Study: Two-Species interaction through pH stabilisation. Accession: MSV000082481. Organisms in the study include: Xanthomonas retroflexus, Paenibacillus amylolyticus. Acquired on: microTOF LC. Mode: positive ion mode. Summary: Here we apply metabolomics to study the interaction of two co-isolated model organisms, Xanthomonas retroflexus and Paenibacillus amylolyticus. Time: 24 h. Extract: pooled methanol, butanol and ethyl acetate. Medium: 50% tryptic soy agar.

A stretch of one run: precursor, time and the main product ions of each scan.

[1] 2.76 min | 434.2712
110.0928  16%; 120.1001  13%; 129.1218  36%; 147.0951  17%; 198.1358  12%; 202.1193  20%; 216.1451  32%; 217.1447  18%; 244.1411  100%; 245.1455  19%; 256.1771  17%; 263.1516  21%; 297.2012  19%; 312.7249  12%; 315.2121  14%; 318.1776  13%; 353.2285  14%; 428.2909  11%

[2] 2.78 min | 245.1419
98.0814  8%; 103.0760  21%; 112.0499  7%; 120.1009  53%; 121.1033  5%; 126.0682  5%; 137.0878  6%; 148.0935  4%; 153.0833  14%; 154.0914  100%; 155.0938  9%; 172.1284  20%; 173.1316  4%; 217.1480  11%; 245.1393  8%

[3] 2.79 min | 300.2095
99.0657  9%; 101.0449  3%; 102.1134  45%; 115.0596  11%; 123.1374  14%; 128.1275  6%; 145.0676  42%; 146.0692  4%; 159.0821  14%; 202.1211  100%; 203.1231  8%; 216.1359  44%; 217.1394  9%; 228.1364  9%

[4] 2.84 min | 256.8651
95.1046  6%; 99.0639  6%; 102.1122  100%; 110.0928  16%; 120.1030  5%; 123.1364  20%; 124.1404  6%; 128.1278  13%; 145.0681  43%; 146.0730  12%; 202.1207  77%; 203.1269  8%; 228.1349  10%; 235.1313  7%

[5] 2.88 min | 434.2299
102.1133  21%; 110.0927  67%; 118.0892  17%; 120.1008  16%; 123.1375  21%; 129.1212  55%; 176.1336  31%; 198.0386  22%; 202.1206  52%; 207.1613  17%; 223.1684  18%; 226.1325  32%; 235.1316  17%; 251.1593  23%; 263.1489  100%; 318.1850  18%; 355.1674  19%; 385.2718  16%

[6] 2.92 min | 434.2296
110.0928  94%; 120.0996  16%; 129.1216  86%; 166.0781  16%; 176.1337  36%; 202.1201  22%; 207.1633  25%; 221.1523  17%; 226.1311  26%; 234.1396  17%; 235.1351  16%; 251.1604  30%; 263.1500  100%; 264.1533  17%; 289.1662  18%; 302.1622  19%; 337.1616  19%; 355.1658  18%

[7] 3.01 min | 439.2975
183.1634  31%; 211.1577  26%; 212.1605  4%; 229.1668  100%; 230.1695  13%; 326.2148  50%; 327.2180  12%

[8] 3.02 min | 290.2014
99.0647  14%; 102.1118  27%; 103.1135  7%; 123.1357  11%; 145.0671  55%; 146.0748  9%; 202.1202  100%; 203.1251  10%; 228.1362  10%; 284.1911  5%

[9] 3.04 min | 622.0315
183.1642  2%; 197.1410  3%; 245.9471  2%; 274.9453  2%; 280.1754  2%; 287.9601  2%; 289.9538  3%; 331.9622  4%; 351.9683  2%; 393.9763  5%; 413.9800  3%; 415.9786  5%; 455.9905  4%; 475.9953  4%; 477.9910  8%; 540.0092  20%; 558.0189  6%; 622.0306  100%

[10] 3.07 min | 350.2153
99.0656  9%; 101.0452  6%; 102.1127  6%; 115.0613  5%; 120.1010  13%; 123.1369  6%; 130.0835  4%; 143.1128  28%; 145.0665  40%; 159.0825  15%; 202.1210  100%; 203.1247  12%; 216.1361  35%; 217.1396  5%; 227.1534  10%; 228.1342  6%; 245.1598  5%; 324.2268  7%

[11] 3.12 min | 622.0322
155.0995  2%; 226.1301  2%; 229.1605  2%; 274.9395  2%; 287.9602  2%; 331.9668  5%; 333.9596  2%; 351.9701  2%; 393.9759  5%; 395.9723  2%; 413.9791  4%; 415.9774  3%; 455.9935  3%; 475.9961  4%; 477.9908  8%; 540.0050  22%; 558.0167  5%; 622.0289  100%

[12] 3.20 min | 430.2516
102.1101  3%; 115.0604  7%; 123.1366  6%; 159.0818  20%; 173.1432  3%; 216.1359  100%; 217.1391  18%; 242.1520  6%; 430.2470  3%

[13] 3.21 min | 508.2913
120.1020  10%; 136.0947  42%; 155.0989  22%; 183.1636  18%; 217.1463  24%; 226.1663  8%; 229.1670  100%; 230.1703  16%; 233.1414  12%; 240.1836  7%; 244.1778  38%; 245.1508  7%; 249.1696  13%; 252.1434  15%; 261.1334  10%; 337.2301  34%; 338.2340  10%; 365.2257  17%

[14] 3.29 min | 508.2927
120.1009  22%; 136.0945  52%; 147.1302  15%; 155.0985  57%; 183.1637  34%; 217.1467  61%; 226.1675  17%; 233.1401  26%; 240.1819  22%; 244.1767  100%; 245.1460  20%; 252.1453  33%; 261.1349  21%; 304.7030  10%; 337.2304  82%; 338.2339  19%; 365.2246  52%; 484.2937  10%

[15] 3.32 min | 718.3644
120.1007  4%; 155.1301  3%; 203.1363  7%; 217.1443  4%; 231.1280  12%; 244.1410  45%; 245.1420  12%; 341.1896  100%; 342.1901  16%; 404.1704  4%; 488.2522  5%

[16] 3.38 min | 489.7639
118.0875  23%; 123.1365  28%; 129.1211  19%; 159.0830  17%; 198.0389  27%; 202.1200  97%; 216.1353  100%; 217.1409  26%; 226.1658  31%; 263.1517  40%; 285.1927  32%; 312.7243  31%; 318.1802  35%; 342.7262  38%; 343.2231  23%; 401.2489  20%; 449.7831  17%; 485.2883  20%

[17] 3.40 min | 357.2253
99.0642  25%; 102.1125  10%; 115.0597  13%; 123.1357  14%; 143.1123  22%; 145.0658  20%; 146.0741  4%; 159.0809  31%; 197.1408  7%; 202.1205  63%; 203.1262  5%; 216.1360  100%; 217.1385  15%; 227.1492  5%; 228.1372  8%; 242.1489  9%; 245.1601  5%; 324.2245  9%

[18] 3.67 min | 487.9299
116.0907  86%; 120.1007  29%; 129.1211  78%; 136.0943  40%; 169.1479  35%; 181.1427  20%; 195.1253  19%; 197.1420  22%; 217.1461  55%; 226.1676  100%; 227.1156  84%; 240.1453  32%; 245.1387  47%; 258.1560  24%; 326.1805  20%; 355.2064  23%; 371.2013  25%; 389.1982  40%

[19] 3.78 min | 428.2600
169.1491  41%; 171.1302  35%; 181.1135  11%; 184.1483  17%; 197.1423  51%; 199.1220  84%; 202.1210  39%; 263.1482  57%; 280.1745  29%; 284.6935  34%; 285.1945  22%; 296.2055  56%; 298.1862  100%; 299.1886  17%; 369.2545  20%; 395.2628  11%; 397.2477  67%; 398.2527  15%

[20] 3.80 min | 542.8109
119.1018  5%; 169.1502  17%; 195.0939  4%; 197.1416  21%; 199.1297  4%; 213.1029  5%; 230.1268  20%; 263.1488  100%; 264.1507  15%; 280.1743  4%; 296.2056  27%; 297.2095  4%; 298.1873  10%; 313.1593  5%; 331.1666  8%; 360.1982  53%; 361.1989  11%; 397.2507  5%

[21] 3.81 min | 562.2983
120.1014  30%; 129.1207  16%; 169.1482  10%; 197.1420  9%; 209.1068  11%; 217.1460  13%; 226.1645  44%; 245.1393  14%; 263.1500  100%; 264.1510  19%; 320.1676  8%; 326.1796  23%; 355.2153  9%; 360.1979  9%; 373.2281  14%; 389.2228  11%; 449.2381  9%; 536.2862  18%

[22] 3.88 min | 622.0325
120.1015  3%; 183.1625  4%; 189.1015  2%; 233.1748  2%; 261.1689  3%; 287.9584  2%; 318.1839  3%; 331.9614  3%; 351.9669  3%; 393.9762  5%; 413.9803  4%; 415.9769  2%; 455.9941  3%; 475.9978  3%; 477.9890  7%; 540.0093  16%; 558.0169  7%; 622.0312  100%

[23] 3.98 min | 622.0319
247.9483  2%; 274.9441  2%; 289.9535  2%; 309.9655  2%; 318.1551  2%; 331.9630  3%; 351.9657  2%; 373.9713  2%; 393.9738  4%; 413.9802  2%; 415.9749  3%; 455.9893  4%; 475.9968  5%; 477.9902  8%; 540.0076  21%; 541.0147  2%; 558.0173  6%; 622.0305  100%

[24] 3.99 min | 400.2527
112.1080  31%; 120.1014  13%; 140.0993  11%; 142.1170  13%; 155.1006  15%; 157.1280  18%; 169.1247  56%; 183.1635  17%; 186.1519  20%; 197.1170  39%; 214.1441  100%; 215.1456  17%; 217.1460  22%; 221.1167  12%; 249.1122  10%; 274.1614  10%; 295.1934  10%; 311.1907  30%

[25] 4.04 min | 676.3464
104.0744  6%; 120.1030  7%; 129.1237  6%; 166.1032  9%; 169.1476  7%; 181.1133  6%; 197.1429  6%; 209.1067  6%; 217.1465  14%; 226.1669  31%; 229.1155  7%; 245.1383  9%; 263.1487  100%; 264.1524  16%; 326.1803  10%; 371.2135  5%; 376.1770  14%; 389.2256  11%

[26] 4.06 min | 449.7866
112.1085  13%; 142.1151  9%; 155.0977  13%; 157.1258  7%; 169.1241  29%; 183.1647  19%; 186.1498  6%; 197.1168  24%; 214.1427  25%; 217.1469  11%; 231.1814  7%; 311.1896  12%; 371.2124  6%; 413.2343  29%; 414.2370  7%; 430.2605  100%; 431.2611  23%; 441.2282  12%

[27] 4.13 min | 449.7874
112.1079  9%; 142.1155  7%; 155.0999  8%; 157.1254  8%; 169.1237  24%; 183.1644  12%; 186.1524  5%; 197.1175  21%; 214.1431  24%; 217.1474  10%; 231.1831  8%; 294.1660  6%; 311.1922  11%; 413.2337  28%; 414.2378  7%; 430.2606  100%; 431.2618  24%; 441.2278  10%

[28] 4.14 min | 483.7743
140.0870  16%; 169.1487  57%; 197.1420  56%; 263.1490  100%; 264.1516  22%; 268.2112  10%; 292.1394  17%; 294.1874  13%; 296.2061  75%; 297.2095  12%; 310.1481  21%; 360.1991  43%; 361.2008  10%; 381.2191  27%; 393.2584  12%; 395.2676  32%; 396.2738  10%; 409.2138  28%

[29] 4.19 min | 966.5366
169.1490  3%; 263.1483  24%; 264.1519  5%; 310.1515  5%; 360.1971  100%; 361.2007  23%; 362.2006  4%; 381.2207  9%; 409.2128  18%; 410.2148  5%; 459.2638  4%; 480.2804  6%; 508.2753  21%; 509.2819  6%

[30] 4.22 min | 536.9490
120.0998  15%; 129.1212  36%; 136.0952  20%; 169.1483  34%; 195.1272  12%; 197.1446  18%; 217.1459  35%; 226.1654  62%; 240.1459  17%; 245.1410  23%; 263.1497  100%; 264.1559  13%; 306.2250  23%; 326.1774  12%; 355.2073  15%; 371.1931  19%; 376.1821  13%; 389.1985  15%

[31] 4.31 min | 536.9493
120.1010  11%; 129.1223  30%; 136.0947  19%; 169.1487  25%; 195.1266  9%; 197.1414  21%; 217.1462  30%; 226.1671  47%; 240.1474  22%; 245.1396  16%; 258.1586  9%; 263.1489  100%; 264.1523  16%; 326.1784  11%; 355.2009  9%; 371.1912  8%; 376.1757  8%; 389.1977  19%

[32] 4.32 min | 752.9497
263.1491  58%; 264.1510  9%; 308.2046  4%; 360.1980  100%; 361.2018  21%; 409.2509  3%; 638.3530  4%

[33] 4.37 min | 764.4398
126.0754  5%; 183.1642  11%; 195.1273  4%; 211.1596  7%; 263.1490  59%; 264.1537  7%; 308.2056  6%; 360.1974  100%; 361.1992  21%; 382.1769  6%; 527.7994  4%; 707.3964  16%; 707.8937  10%; 708.4066  5%

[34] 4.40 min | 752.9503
211.1577  3%; 263.1495  62%; 264.1505  8%; 308.2043  4%; 360.1976  100%; 361.2012  22%; 638.3530  4%

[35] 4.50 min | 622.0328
267.9478  2%; 287.9596  2%; 289.9548  3%; 290.9344  2%; 329.9631  3%; 331.9624  3%; 351.9657  2%; 393.9712  6%; 413.9813  4%; 415.9764  3%; 455.9889  4%; 457.9879  2%; 475.9965  3%; 477.9918  5%; 540.0095  14%; 541.0113  2%; 558.0203  5%; 622.0303  100%

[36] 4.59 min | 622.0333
269.9492  2%; 287.9545  2%; 289.9532  4%; 290.9362  2%; 291.9488  1%; 331.9631  2%; 351.9677  2%; 353.9653  1%; 393.9755  6%; 413.9846  3%; 415.9762  4%; 455.9893  3%; 475.9950  3%; 477.9917  7%; 540.0097  15%; 541.0076  3%; 558.0184  5%; 622.0310  100%

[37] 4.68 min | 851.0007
169.1493  51%; 183.1641  18%; 197.1432  11%; 211.1586  27%; 231.1834  46%; 324.2362  17%; 338.1418  55%; 339.1473  9%; 409.2134  63%; 410.2210  14%; 437.2081  100%; 438.2107  21%; 441.3104  28%; 442.3132  8%; 461.2748  13%; 550.2881  24%; 551.2899  9%; 607.3080  10%

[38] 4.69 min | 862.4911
169.1485  40%; 183.1665  23%; 197.1413  8%; 211.1594  14%; 231.1831  20%; 338.1411  35%; 339.1479  7%; 409.2126  37%; 410.2141  10%; 437.2085  44%; 438.2083  14%; 441.3131  13%; 500.2917  10%; 550.2915  11%; 742.4477  10%; 754.8870  9%; 755.3908  11%; 862.4941  100%

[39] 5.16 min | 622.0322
267.9535  2%; 269.9464  1%; 289.9516  1%; 309.9634  1%; 311.9576  2%; 329.9698  2%; 331.9613  4%; 351.9686  2%; 393.9737  5%; 413.9770  3%; 415.9738  3%; 455.9881  3%; 475.9938  5%; 477.9880  5%; 540.0090  19%; 541.0090  3%; 558.0175  6%; 622.0297  100%

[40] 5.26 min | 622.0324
245.9491  1%; 287.9586  2%; 289.9522  3%; 329.9740  1%; 331.9629  3%; 349.9688  1%; 351.9727  2%; 353.9593  2%; 393.9763  3%; 413.9782  4%; 415.9769  2%; 455.9907  3%; 475.9957  4%; 477.9907  9%; 540.0061  15%; 541.0033  2%; 558.0159  6%; 622.0294  100%

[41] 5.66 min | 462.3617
102.1121  6%; 163.1267  5%; 210.1243  10%; 219.1866  54%; 220.1901  7%; 249.1601  4%; 266.1861  31%; 267.1886  7%; 305.2158  5%; 306.2198  7%; 322.2455  8%; 362.2739  100%; 363.2778  31%; 406.2945  4%; 462.3594  88%

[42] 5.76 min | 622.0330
247.9421  1%; 267.9510  1%; 269.9480  1%; 289.9479  2%; 331.9611  2%; 351.9650  2%; 393.9766  5%; 413.9788  3%; 414.9707  1%; 415.9783  2%; 455.9858  3%; 457.9853  1%; 475.9950  5%; 477.9914  6%; 540.0070  19%; 541.0059  3%; 558.0143  4%; 622.0287  100%

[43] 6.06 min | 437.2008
297.2504  13%; 303.1301  10%; 437.1959  100%

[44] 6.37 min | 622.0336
274.9448  2%; 287.9613  2%; 289.9564  2%; 290.9409  2%; 309.9601  2%; 331.9611  3%; 351.9661  2%; 393.9749  5%; 413.9816  4%; 415.9783  4%; 455.9872  4%; 457.9852  2%; 475.9979  5%; 477.9907  5%; 540.0067  19%; 541.0213  2%; 558.0152  6%; 622.0303  100%

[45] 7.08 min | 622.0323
269.9467  3%; 289.9521  3%; 290.9362  2%; 299.1711  4%; 311.9567  3%; 329.9630  2%; 351.9619  2%; 373.9704  1%; 393.9753  4%; 413.9812  4%; 415.9799  3%; 455.9922  3%; 475.9921  4%; 477.9887  7%; 540.0081  19%; 541.0070  2%; 558.0194  6%; 622.0314  100%

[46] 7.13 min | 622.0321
126.0089  2%; 269.9429  2%; 287.9554  2%; 290.9369  2%; 292.9429  2%; 331.9625  3%; 351.9685  2%; 393.9751  3%; 413.9771  4%; 415.9797  2%; 455.9874  3%; 457.9860  2%; 475.9959  4%; 477.9901  10%; 540.0058  21%; 541.0048  2%; 558.0170  5%; 622.0305  100%

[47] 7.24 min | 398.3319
110.0817  3%; 138.1456  19%; 156.0833  3%; 166.1392  4%; 184.1481  23%; 185.1522  4%; 230.1537  6%; 352.3272  100%; 353.3306  24%; 398.3305  15%

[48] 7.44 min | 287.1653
180.0957  100%; 181.1007  21%; 182.1085  5%; 198.1306  12%

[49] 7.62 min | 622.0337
269.9457  2%; 274.9415  3%; 287.9585  2%; 289.9492  3%; 331.9597  3%; 349.9722  2%; 373.9708  2%; 393.9749  7%; 413.9860  3%; 415.9767  4%; 455.9882  3%; 457.9864  2%; 475.9942  4%; 477.9886  8%; 540.0067  17%; 541.0038  3%; 558.0144  6%; 622.0302  100%

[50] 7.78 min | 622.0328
269.9494  2%; 289.9497  2%; 291.9474  2%; 329.9645  2%; 331.9591  3%; 333.9536  2%; 349.9745  2%; 351.9657  4%; 373.9749  2%; 393.9706  8%; 413.9830  3%; 455.9898  5%; 475.9967  5%; 477.9902  7%; 540.0057  16%; 541.0081  2%; 558.0117  6%; 622.0289  100%

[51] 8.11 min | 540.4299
102.1117  5%; 123.1372  4%; 283.2718  41%; 284.2757  9%; 300.2942  4%; 340.3282  100%; 341.3320  22%; 366.3433  5%; 540.4257  6%

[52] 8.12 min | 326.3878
119.1047  4%; 186.2358  19%; 326.3854  100%

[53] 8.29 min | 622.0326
267.9518  2%; 269.9466  2%; 287.9545  2%; 289.9513  2%; 291.9523  2%; 329.9656  2%; 331.9641  3%; 351.9648  3%; 393.9749  5%; 413.9787  2%; 415.9754  3%; 455.9887  5%; 475.9960  5%; 477.9928  8%; 540.0059  17%; 541.0024  3%; 558.0217  3%; 622.0297  100%

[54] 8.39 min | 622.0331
245.9482  1%; 267.9506  1%; 269.9430  2%; 289.9516  5%; 290.9373  1%; 331.9613  1%; 333.9546  2%; 351.9656  1%; 393.9742  5%; 413.9772  3%; 415.9781  2%; 455.9887  3%; 475.9928  4%; 477.9880  5%; 540.0071  15%; 541.0073  2%; 558.0185  4%; 622.0298  100%

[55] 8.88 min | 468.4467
102.1129  6%; 311.3018  58%; 312.3075  10%; 328.3269  13%; 368.3571  100%; 369.3613  20%; 468.4443  20%

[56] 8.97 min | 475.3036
251.0586  96%; 252.0620  10%; 307.1185  100%; 308.1214  13%; 363.1785  72%; 364.1832  16%

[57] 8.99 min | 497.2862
307.1194  4%; 441.2189  39%; 442.2226  10%; 497.2839  100%

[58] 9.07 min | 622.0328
126.0130  3%; 267.9494  2%; 269.9440  3%; 274.9442  2%; 289.9505  2%; 331.9619  4%; 351.9688  3%; 393.9762  5%; 413.9863  3%; 455.9900  4%; 457.9837  2%; 475.9952  3%; 477.9905  7%; 540.0068  18%; 558.0159  4%; 622.0310  100%

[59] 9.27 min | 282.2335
106.0857  3%; 134.1154  50%; 135.1178  5%; 210.1404  8%; 211.1482  9%; 212.1531  2%; 282.2311  100%

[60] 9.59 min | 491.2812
250.0742  18%; 251.0726  4%; 267.0352  22%; 306.1328  36%; 307.1360  10%; 323.0952  18%; 324.0986  4%; 362.1945  100%; 363.1967  24%; 379.1537  12%; 418.2532  30%; 419.2552  7%; 474.3169  4%

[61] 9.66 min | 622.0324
289.9555  3%; 291.9439  2%; 331.9659  3%; 351.9684  4%; 393.9782  6%; 413.9754  5%; 415.9733  3%; 455.9918  4%; 457.9860  2%; 475.9957  6%; 477.9894  7%; 540.0077  19%; 558.0190  4%; 622.0305  100%

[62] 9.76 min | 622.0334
269.9471  2%; 287.9566  2%; 331.9587  3%; 351.9673  2%; 363.2775  3%; 381.2782  2%; 393.9740  6%; 413.9759  4%; 415.9741  3%; 455.9919  3%; 475.9965  3%; 477.9910  6%; 540.0106  15%; 541.0101  2%; 558.0136  6%; 622.0283  100%

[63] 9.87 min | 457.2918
233.1668  5%; 289.1076  22%; 290.1122  6%; 345.1663  58%; 346.1715  14%; 401.2272  100%; 402.2313  22%; 403.2377  4%

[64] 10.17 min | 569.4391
116.0376  7%; 157.1161  14%; 219.1873  33%; 220.1892  7%; 237.1411  6%; 251.1554  18%; 307.2136  36%; 347.1849  6%; 363.2740  100%; 364.2762  29%; 417.2119  5%; 445.1934  8%; 513.3688  8%; 543.2674  7%; 567.3701  12%; 569.4360  59%

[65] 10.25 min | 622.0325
244.1533  2%; 269.9464  2%; 287.9567  2%; 289.9487  3%; 331.9596  3%; 351.9678  3%; 373.9711  2%; 393.9739  6%; 413.9792  3%; 415.9746  3%; 455.9884  4%; 475.9933  5%; 477.9889  8%; 478.9871  2%; 540.0044  19%; 541.0060  3%; 558.0139  6%; 622.0282  100%

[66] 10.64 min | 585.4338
163.1266  6%; 173.1128  6%; 203.1586  6%; 219.1862  100%; 220.1905  10%; 249.1388  12%; 267.1479  16%; 293.2027  4%; 305.1968  20%; 323.2106  16%; 324.2148  6%; 363.2695  4%; 379.2678  17%; 380.2736  5%; 473.3125  6%; 511.3573  5%; 529.3661  14%; 585.4308  79%

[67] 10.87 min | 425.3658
407.2974  12%; 408.3026  3%; 423.3278  100%

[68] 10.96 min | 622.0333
289.9450  2%; 331.9596  5%; 393.1723  4%; 393.9739  5%; 413.9824  4%; 415.9742  3%; 449.2300  10%; 450.2317  2%; 455.9922  3%; 475.9974  4%; 477.9880  6%; 505.2847  5%; 540.0102  18%; 541.0084  3%; 558.0178  5%; 583.3317  15%; 584.3364  4%; 622.0303  100%

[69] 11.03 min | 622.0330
331.9567  3%; 393.9765  5%; 415.9765  4%; 449.2262  7%; 455.9954  4%; 475.9977  5%; 477.9906  6%; 505.2869  3%; 540.0059  19%; 541.0064  3%; 558.0208  5%; 583.3334  6%; 622.0291  100%

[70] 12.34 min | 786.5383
123.1112  24%; 124.1064  100%; 125.1046  8%; 383.1444  5%; 439.2017  9%; 495.2686  25%; 496.2700  10%; 551.3279  31%; 552.3309  10%; 607.3887  21%; 608.3960  11%; 609.4016  3%; 663.4483  6%

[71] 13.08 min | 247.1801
107.0811  11%; 124.1066  100%; 125.1078  7%; 148.1040  48%; 149.1088  4%; 165.1288  15%; 189.1268  4%

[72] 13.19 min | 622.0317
329.9701  4%; 331.9599  7%; 351.9680  5%; 393.9751  4%; 475.9922  5%; 477.9899  9%; 540.0085  18%; 558.0176  8%; 622.0301  100%

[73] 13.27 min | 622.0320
126.0134  2%; 269.9499  1%; 274.9438  1%; 289.9532  2%; 311.9535  2%; 331.9616  4%; 349.9742  1%; 351.9669  2%; 393.9746  5%; 413.9814  4%; 415.9766  3%; 455.9879  4%; 475.9972  4%; 477.9893  7%; 540.0073  18%; 541.0051  3%; 558.0193  5%; 622.0294  100%

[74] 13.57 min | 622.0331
126.0112  2%; 269.9438  2%; 274.9382  1%; 287.9549  2%; 290.9388  1%; 329.9645  1%; 331.9604  3%; 351.9671  2%; 393.9743  5%; 413.9790  3%; 415.9782  2%; 455.9888  3%; 475.9957  3%; 477.9895  7%; 540.0059  15%; 541.0106  2%; 558.0172  5%; 622.0293  100%

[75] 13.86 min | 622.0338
245.9468  1%; 269.9469  1%; 287.9562  1%; 289.9521  2%; 311.9516  1%; 331.9641  4%; 351.9682  2%; 352.9504  1%; 393.9743  4%; 413.9770  3%; 415.9740  3%; 455.9896  3%; 475.9945  4%; 477.9865  6%; 540.0048  16%; 541.0026  1%; 558.0166  4%; 622.0278  100%
